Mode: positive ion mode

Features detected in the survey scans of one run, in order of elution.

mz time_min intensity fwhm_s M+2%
712.500 44.12 5.7e4 476 -
712.488 44.12 1.2e4 33 -
776.523 44.12 1.1e4 69 -
306.735 44.12 1.1e4 44 -
117.590 44.12 1.1e4 33 -
629.194 44.12 9.8e3 19 -
938.593 44.15 5.2e4 65 -
1123.717 44.15 2.5e4 41 -
613.504 44.15 2.1e4 40 -
189.018 44.15 1.8e4 39 -
997.766 44.15 1.1e4 17 -
783.574 44.19 4.5e4 154 -
188.019 44.19 2.9e4 10 -
1118.764 44.19 1.7e4 77 -
1118.794 44.19 1.3e4 29 -
306.742 44.19 1.3e4 73 -
707.435 44.19 1.1e4 81 -
308.000 44.22 3.2e4 31 -
775.520 44.22 2.7e4 46 -
775.496 44.22 2.2e4 67 -
713.503 44.22 1.7e4 56 -
960.574 44.22 1.6e4 44 -
189.018 44.22 1.5e4 31 -
937.567 44.22 1.3e4 31 -
477.310 44.22 1.3e4 56 -
117.591 44.22 1.1e4 21 -
1294.760 44.22 1.1e4 15 -
613.494 44.25 3.1e4 61 -
954.668 44.25 1.4e4 29 -
188.019 44.28 2.7e4 48 -
378.018 44.28 1.5e4 35 -
556.173 44.28 1.3e4 21 -
1278.706 44.28 1.3e4 52 -
335.258 44.28 1.1e4 44 -
1319.768 44.28 8.6e3 10 -
613.459 44.32 3.5e4 65 -
595.472 44.32 1.6e4 46 -
613.439 44.32 9.7e3 17 -
954.558 44.35 4.7e4 71 -
613.472 44.35 2.0e4 77 -
937.531 44.35 1.3e4 37 -
377.050 44.35 8.6e3 25 -
463.131 44.38 2.9e4 68 -
309.997 44.38 2.4e4 79 -
1279.209 44.38 1.8e4 73 -
555.175 44.38 1.5e4 31 -
956.564 44.38 1.1e4 44 -
1118.649 44.41 2.8e4 339 -
954.645 44.41 2.1e4 54 -
777.543 44.41 1.7e4 54 -
685.507 44.41 1.3e4 76 -
1101.770 44.41 1.0e4 68 -
188.019 44.45 2.7e4 27 -
959.571 44.45 2.3e4 79 -
654.509 44.45 2.3e4 56 -
939.596 44.45 1.7e4 31 -
782.554 44.45 1.4e4 10 -
377.046 44.45 1.2e4 61 -
767.486 44.45 1.2e4 15 -
938.538 44.45 1.1e4 35 -
189.020 44.45 9.0e3 14 -
614.461 44.48 1.4e4 52 -
709.467 44.48 1.3e4 29 -
610.272 44.48 1.1e4 33 -
710.501 44.48 1.1e4 23 -
378.049 44.51 9.7e3 48 -
304.646 44.51 9.2e3 35 -
776.499 44.54 1.1e4 50 -
723.459 44.64 9.8e3 19 -
380.027 44.67 2.2e4 17 -
379.044 44.67 1.4e4 15 -
710.451 44.67 1.0e4 25 -
599.503 44.70 1.7e4 31 -
378.018 44.70 1.7e4 17 -
1294.759 44.70 1.2e4 77 -
559.364 44.70 1.2e4 220 -
342.732 44.70 1.1e4 52 -
669.449 44.70 1.0e4 44 -
188.019 44.73 2.9e4 36 -
376.021 44.73 2.2e4 23 -
592.502 44.73 1.4e4 15 -
188.021 44.73 1.1e4 9 -
617.380 44.73 9.7e3 13 -
304.636 44.73 9.5e3 21 -
1495.817 44.77 2.0e4 148 -
711.482 44.77 1.3e4 17 -
345.282 44.77 1.3e4 89 -
938.534 44.77 8.5e3 17 -
381.035 44.80 4.2e4 36 -
818.915 44.80 1.3e4 15 -
811.904 44.80 1.1e4 15 -
382.029 44.83 3.1e4 38 -
618.517 44.83 1.4e4 34 -
756.590 44.83 1.2e4 13 -
1139.567 44.83 1.1e4 15 -
1147.759 44.83 1.1e4 28 -
223.465 44.83 1.1e4 25 -
224.186 44.83 1.0e4 17 -
597.487 44.86 3.4e4 253 -
308.000 44.86 2.8e4 29 -
